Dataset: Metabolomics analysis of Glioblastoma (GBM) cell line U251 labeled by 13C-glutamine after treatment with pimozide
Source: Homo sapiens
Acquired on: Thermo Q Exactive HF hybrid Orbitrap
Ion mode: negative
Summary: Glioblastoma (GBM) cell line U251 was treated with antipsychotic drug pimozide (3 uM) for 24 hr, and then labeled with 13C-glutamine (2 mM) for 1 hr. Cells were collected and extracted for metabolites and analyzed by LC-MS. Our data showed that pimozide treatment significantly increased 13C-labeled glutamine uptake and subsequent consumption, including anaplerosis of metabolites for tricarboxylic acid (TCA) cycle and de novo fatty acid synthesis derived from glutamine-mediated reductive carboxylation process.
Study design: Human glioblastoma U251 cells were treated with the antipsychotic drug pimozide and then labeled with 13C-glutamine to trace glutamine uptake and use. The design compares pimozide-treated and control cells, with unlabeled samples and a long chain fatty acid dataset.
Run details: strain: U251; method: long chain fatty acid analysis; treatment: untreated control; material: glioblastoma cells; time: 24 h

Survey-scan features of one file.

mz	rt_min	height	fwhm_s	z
335.053	8.04	4.1e5	6	1
279.007	8.04	9.3e4	161	-
353.197	8.05	2.8e5	31	-
325.011	8.05	9.7e4	84	-
404.302	8.05	8.9e4	2	-
343.213	8.05	1.8e5	13	1
243.196	8.06	4.0e5	5	1
517.134	8.06	2.3e5	23	-
229.181	8.06	8.9e4	4	-
417.022	8.07	9.6e4	6	-
399.007	8.08	8.4e4	5	-
291.163	8.10	1.4e5	4	-
320.191	8.10	2.5e5	5	-
285.153	8.10	1.6e5	3	-
287.223	8.10	9.4e4	4	-
282.180	8.13	1.4e5	5	-
351.184	8.13	8.9e4	4	-
225.150	8.14	1.1e5	8	-
235.134	8.14	2.2e5	6	1
500.105	8.14	8.5e4	3	-
469.365	8.16	3.3e5	4	1
629.341	8.16	9.0e4	2	-
643.355	8.16	1.0e5	3	1
364.213	8.17	1.7e5	6	-
544.326	8.17	9.1e4	2	-
558.342	8.17	9.2e4	3	-
221.155	8.17	1.2e5	5	-
581.126	8.17	1.1e5	16	-
307.157	8.18	1.4e5	7	-
506.137	8.18	5.4e5	21	-
587.307	8.18	1.9e5	4	-
379.000	8.18	9.6e4	38	-
585.078	8.19	1.2e5	16	-
211.088	8.19	1.2e5	6	-
433.013	8.20	8.1e4	1	-
381.160	8.20	8.7e4	3	-
294.182	8.20	1.6e5	4	-
507.132	8.21	2.3e5	21	-
487.151	8.21	1.2e5	18	-
283.155	8.21	5.7e5	7	1
583.078	8.21	5.4e5	20	1
605.061	8.21	1.9e5	17	-
471.745	8.21	7.8e4	3	-
239.166	8.21	1.3e5	9	-
446.190	8.22	1.1e5	5	-
376.253	8.22	1.5e5	3	1
298.174	8.22	9.1e4	6	-
431.171	8.23	3.4e5	7	1
241.180	8.23	4.0e5	6	1
297.171	8.24	5.2e5	7	-
445.187	8.24	3.4e5	6	-
284.998	8.25	1.1e5	140	-
253.181	8.25	7.8e4	5	-
665.337	8.25	2.3e5	3	1
617.779	8.25	9.7e4	1	-
243.197	8.26	1.5e5	4	-
664.334	8.26	5.5e5	3	2
665.838	8.26	9.0e4	2	-
473.003	8.27	1.1e5	50	-
339.164	8.27	8.3e4	3	-
671.342	8.27	3.9e5	3	2
425.302	8.27	9.5e4	3	-
257.212	8.28	9.0e4	3	-
510.284	8.29	8.0e4	2	-
467.266	8.29	1.4e5	4	-
739.395	8.30	9.8e4	2	-
300.218	8.30	2.7e5	13	1
512.280	8.30	8.7e4	1	-
738.894	8.31	1.2e5	2	1
213.150	8.31	4.3e5	6	1
376.253	8.32	8.6e4	2	-
331.001	8.32	8.5e4	2	-
262.096	8.33	2.5e5	21	2
343.158	8.33	2.4e5	4	-
370.994	8.33	7.9e4	7	-
216.169	8.34	1.2e5	4	-
402.167	8.34	1.2e5	3	-
283.138	8.35	5.4e5	3	-
295.137	8.35	1.6e5	6	-
401.164	8.35	5.4e5	3	-
313.238	8.35	1.8e5	9	-
287.223	8.35	8.2e4	3	-
284.141	8.35	9.3e4	2	-
332.998	8.36	1.0e5	17	-
351.183	8.36	9.5e4	4	-
285.208	8.36	9.3e4	4	-
489.213	8.36	9.0e4	3	-
475.196	8.36	8.5e4	3	-
601.783	8.37	1.1e5	2	-
562.772	8.37	1.0e5	1	-
221.119	8.37	8.0e4	3	-
229.145	8.38	8.1e4	3	-
627.374	8.38	4.4e5	3	1
311.187	8.38	1.9e5	7	-
562.271	8.39	1.3e5	3	1
267.160	8.39	4.5e5	5	1
249.152	8.39	3.1e5	3	-
295.155	8.39	2.4e5	8	1
505.011	8.39	1.3e5	40	-
365.165	8.39	8.6e4	2	-
396.251	8.40	1.1e5	3	-
474.221	8.40	8.5e4	1	-
338.988	8.40	1.1e5	16	-
311.223	8.40	9.7e4	4	-
302.988	8.40	8.1e4	1	-
243.197	8.40	1.7e5	4	-
573.329	8.40	1.2e5	3	-
212.657	8.40	9.7e4	1	-
373.011	8.41	1.8e5	200	-
376.253	8.41	1.7e5	3	-
533.042	8.41	7.9e4	2	-
615.104	8.41	7.9e4	1	-
241.181	8.41	3.9e5	14	-
519.651	8.41	8.7e4	1	-
343.158	8.42	2.5e5	3	1
395.172	8.42	1.8e5	5	-
371.016	8.42	1.6e5	4	-
791.354	8.42	8.2e4	4	-
465.017	8.42	8.4e4	1	-
354.201	8.42	1.1e5	6	-
510.171	8.42	1.1e5	6	-
184.002	8.43	1.9e5	40	-
395.673	8.43	7.8e4	1	-
281.139	8.43	1.2e5	4	-
277.144	8.43	2.7e5	4	1
360.275	8.43	1.4e5	3	-
374.292	8.43	1.3e5	3	-
393.101	8.43	1.0e5	3	-
529.028	8.44	8.1e4	3	-
353.198	8.45	5.0e5	9	-
193.124	8.45	1.1e5	4	-
348.218	8.45	1.7e5	5	-
587.137	8.45	1.2e5	9	-
343.001	8.46	1.1e5	23	-
337.010	8.46	1.1e5	18	-
283.137	8.46	3.6e5	4	1
417.058	8.46	9.1e4	3	-
561.271	8.46	8.8e4	2	-
483.006	8.46	8.6e4	1	-
385.011	8.46	7.9e4	7	-
547.019	8.46	7.8e4	6	-
595.143	8.46	1.8e5	48	-
535.123	8.46	1.2e5	43	-
575.286	8.46	1.1e5	1	-
599.094	8.47	2.7e5	50	-
317.005	8.47	1.1e5	111	-
282.074	8.47	1.2e5	5	-
250.080	8.48	3.7e5	51	-
344.217	8.48	2.2e5	4	-
420.191	8.48	8.2e4	2	-
501.167	8.49	2.8e5	52	-
525.161	8.49	1.3e5	2	-
528.330	8.49	8.0e4	1	-
670.085	8.49	1.1e5	2	-
615.317	8.49	9.2e4	1	-
514.314	8.49	8.7e4	2	-
369.114	8.49	8.0e4	5	-
394.236	8.49	7.9e4	3	-
186.079	8.50	7.8e4	1	-
524.659	8.50	1.9e5	8	1
329.245	8.50	9.2e4	3	-
510.283	8.51	1.5e5	2	-
524.298	8.51	1.2e5	3	-
391.704	8.52	3.3e5	4	-
467.296	8.52	1.1e5	2	-
365.165	8.52	1.0e5	2	-
436.270	8.52	3.5e5	3	-
784.418	8.52	2.7e5	3	-
297.207	8.52	8.8e4	3	-
392.205	8.53	1.7e5	3	2
437.273	8.53	1.2e5	2	-
785.419	8.53	1.4e5	3	-
416.200	8.53	8.5e4	5	-
250.579	8.54	1.0e5	1	-
253.144	8.54	8.7e4	2	-
256.200	8.54	2.2e5	6	-
495.261	8.55	1.1e5	3	-
598.096	8.56	5.4e5	48	-
283.155	8.56	9.3e4	5	-
322.994	8.56	1.2e5	120	-
542.258	8.56	9.7e4	2	-
279.127	8.56	3.2e5	4	1
243.196	8.56	2.0e5	4	-
199.851	8.56	1.1e5	6	-
417.141	8.56	9.3e4	2	-
289.082	8.56	8.4e4	1	-
281.176	8.56	8.3e4	3	-
586.346	8.57	5.3e5	3	1
541.757	8.57	2.1e5	3	-
249.149	8.57	5.2e5	5	1
613.109	8.57	1.7e5	50	-
314.242	8.57	9.4e4	4	-
542.759	8.58	9.0e4	2	-
297.171	8.58	4.1e5	7	-
489.213	8.58	3.1e5	4	-
307.158	8.58	1.5e5	4	-
263.132	8.58	1.3e5	7	-
351.009	8.58	7.8e4	2	-
475.195	8.58	2.9e5	4	1
463.180	8.58	1.2e5	3	2
286.185	8.58	1.8e5	9	-
302.234	8.59	1.4e5	2	-
490.217	8.59	1.0e5	2	-
519.651	8.59	9.4e4	2	-
336.060	8.59	8.3e4	1	-
313.238	8.59	4.7e5	7	-
354.200	8.59	9.9e4	3	-
352.216	8.60	8.6e4	2	-
373.306	8.60	7.9e4	3	-
414.262	8.60	8.1e4	2	-
405.018	8.60	1.3e5	7	-
323.150	8.61	1.2e5	3	-
547.019	8.61	8.8e4	3	-
253.128	8.61	8.5e4	2	-
561.036	8.61	7.9e4	2	-
363.007	8.61	8.1e4	4	-
229.181	8.62	5.7e5	4	-
491.245	8.62	1.7e5	6	-
339.182	8.62	1.3e5	5	-
308.191	8.62	2.2e5	4	-
252.135	8.62	2.1e5	3	-
283.137	8.62	1.5e5	5	-
257.212	8.62	2.1e5	4	-
240.065	8.62	8.9e4	2	-
565.049	8.62	8.1e4	4	-
230.184	8.63	8.3e4	2	-
439.001	8.63	7.8e4	2	-
505.261	8.63	2.2e5	6	1
533.042	8.63	8.6e4	3	-
355.297	8.63	2.8e5	3	1
283.192	8.63	1.3e5	6	-
318.983	8.63	7.8e4	7	-
297.153	8.64	9.4e4	3	-
376.271	8.64	1.7e5	3	-
569.022	8.64	1.0e5	1	-
341.234	8.65	2.9e5	5	-
390.286	8.65	1.9e5	3	1
255.160	8.65	1.1e5	8	-
212.660	8.65	9.9e4	1	-
471.202	8.65	8.4e4	2	-
719.403	8.65	1.2e5	62	-
515.013	8.65	8.6e4	1	-
533.043	8.65	7.8e4	1	-
456.182	8.66	3.0e5	3	-
311.223	8.66	1.1e5	3	-
421.155	8.66	3.9e5	4	1
648.779	8.66	1.2e5	2	-
468.237	8.66	3.6e5	3	-
519.026	8.66	1.3e5	58	-
662.787	8.66	1.3e5	1	-
429.188	8.66	1.2e5	3	-
329.233	8.66	1.2e5	3	-
504.117	8.66	1.1e5	3	-
485.106	8.66	9.9e4	3	-
456.205	8.66	2.5e5	5	-
300.218	8.66	9.7e4	4	-
648.276	8.67	1.4e5	2	1
423.153	8.67	1.3e5	3	-
543.257	8.67	1.1e5	2	-
428.184	8.67	4.7e5	4	-
503.115	8.67	3.0e5	4	-
457.207	8.67	1.3e5	2	-
316.779	8.67	1.1e5	3	-
469.241	8.67	9.5e4	3	-
355.170	8.67	9.0e4	2	-
449.175	8.67	2.3e5	5	1
662.285	8.67	1.2e5	3	1
423.006	8.67	1.2e5	1	-
315.218	8.67	9.4e4	1	-
456.684	8.67	1.4e5	5	-
404.302	8.68	2.2e5	3	-
349.011	8.68	9.4e4	2	-
344.998	8.68	7.7e4	3	-
569.291	8.68	9.4e4	2	-
620.078	8.69	1.1e5	5	1
418.317	8.69	1.9e5	3	-
369.197	8.69	1.2e5	3	-
425.249	8.69	1.2e5	2	-
253.083	8.69	3.4e5	15	-
583.307	8.69	1.3e5	4	1
329.004	8.69	9.4e4	1	-
204.904	8.69	8.8e4	1	-
465.017	8.70	7.8e4	6	-
368.194	8.70	5.2e5	4	-
439.001	8.70	8.5e4	2	-
367.001	8.70	7.8e4	1	-
394.236	8.70	8.1e4	2	-
214.860	8.71	9.6e4	2	-
254.184	8.71	1.8e5	4	-
362.292	8.72	3.0e5	3	-
376.307	8.72	2.7e5	3	-
296.998	8.72	1.0e5	19	-
417.017	8.72	8.1e4	1	-
406.726	8.72	7.8e4	3	-
285.117	8.72	5.5e5	4	1
282.099	8.72	1.9e5	6	-
241.145	8.72	8.2e4	1	-
283.155	8.73	1.3e5	5	-
496.306	8.73	1.3e5	2	-
534.285	8.73	7.8e4	1	-
373.259	8.73	8.1e4	3	-
549.245	8.73	1.5e5	2	2
397.308	8.73	9.8e4	2	-
522.150	8.73	9.5e4	6	-
367.001	8.73	8.3e4	4	-
600.094	8.73	8.2e4	2	1
419.199	8.74	3.1e5	3	1
223.134	8.74	2.3e5	6	-
311.132	8.74	3.9e5	4	-
437.023	8.74	1.0e5	1	-
267.008	8.74	8.2e4	1	-
509.327	8.74	1.2e5	2	-
495.312	8.75	1.1e5	3	-
212.659	8.75	8.5e4	1	-
351.183	8.75	8.1e4	2	-
424.248	8.75	1.8e5	3	-
312.135	8.75	9.5e4	2	-
466.760	8.75	8.7e4	2	-
561.034	8.76	8.5e4	1	-
583.034	8.76	7.7e4	3	-
416.320	8.76	1.6e5	2	-
334.120	8.77	1.5e5	4	-
288.218	8.77	1.6e5	3	-
481.353	8.77	1.5e5	3	1
419.033	8.77	8.3e4	1	-
495.369	8.77	2.2e5	3	-
302.234	8.77	2.1e5	3	-
242.572	8.77	9.3e4	2	-
586.345	8.77	9.9e4	3	-
433.239	8.78	2.3e5	2	2
466.259	8.78	1.4e5	2	-
253.123	8.78	1.1e5	3	-
407.266	8.78	2.1e5	3	1
393.249	8.78	2.1e5	3	-
342.183	8.79	2.9e5	4	-
615.104	8.79	8.6e4	4	-
615.317	8.79	3.4e5	3	-
540.295	8.79	2.1e5	4	1
343.178	8.79	9.7e4	2	-
441.104	8.79	8.0e4	4	-
211.134	8.79	8.4e4	3	-
456.016	8.79	8.3e4	3	-
616.319	8.80	9.9e4	3	-
227.166	8.80	1.6e5	7	-
207.140	8.81	8.1e4	4	-
525.126	8.81	8.5e4	3	-
243.196	8.81	1.7e5	4	-
481.730	8.82	5.1e5	2	1
329.233	8.82	1.5e5	5	-
438.213	8.82	7.8e4	2	-
482.232	8.82	2.8e5	3	-
370.994	8.82	7.9e4	2	-
389.291	8.83	1.4e5	4	-
514.306	8.83	1.1e5	2	-
417.280	8.83	4.2e5	3	1
625.134	8.83	8.6e4	2	-
481.301	8.84	3.3e5	3	1
281.176	8.84	1.4e5	4	-
208.098	8.84	3.4e5	6	-
467.286	8.84	3.0e5	2	-
366.122	8.85	8.0e4	4	-
416.200	8.85	9.6e4	6	-
225.150	8.86	3.7e5	11	-
365.119	8.86	2.8e5	4	-
239.165	8.86	1.2e5	5	-
247.171	8.86	9.3e4	2	-
285.208	8.86	3.9e5	4	1
291.164	8.86	2.1e5	4	-
415.196	8.86	1.8e5	6	-
429.214	8.87	7.8e4	2	-
283.192	8.87	7.7e4	3	-
373.260	8.87	1.1e5	3	-
519.651	8.87	9.5e4	2	-
229.181	8.87	9.6e4	4	-
459.202	8.88	2.0e5	5	-
601.153	8.88	1.8e5	61	-
351.182	8.88	7.7e4	4	-
269.212	8.89	8.9e4	3	-
217.854	8.90	1.9e5	73	-
630.375	8.91	2.1e5	3	-
448.274	8.91	8.9e4	3	-
257.212	8.91	9.2e4	3	-
265.147	8.91	1.2e5	6	-
583.306	8.93	8.4e4	2	-
600.362	8.93	1.0e5	3	-
499.314	8.93	9.7e4	3	-
282.074	8.93	1.0e5	3	-
417.018	8.93	7.8e4	1	-
355.000	8.94	1.1e5	47	-
451.039	8.94	9.1e4	1	-
556.336	8.94	7.8e4	2	-
567.258	8.95	3.3e5	3	-
335.114	8.96	1.3e5	4	-
219.139	8.96	1.3e5	4	-
568.262	8.96	9.7e4	4	-
433.043	8.96	1.8e5	4	1
523.002	8.97	7.8e4	1	-
298.157	8.97	2.4e5	5	-
317.141	8.97	1.5e5	5	1
619.078	8.98	2.8e5	64	-
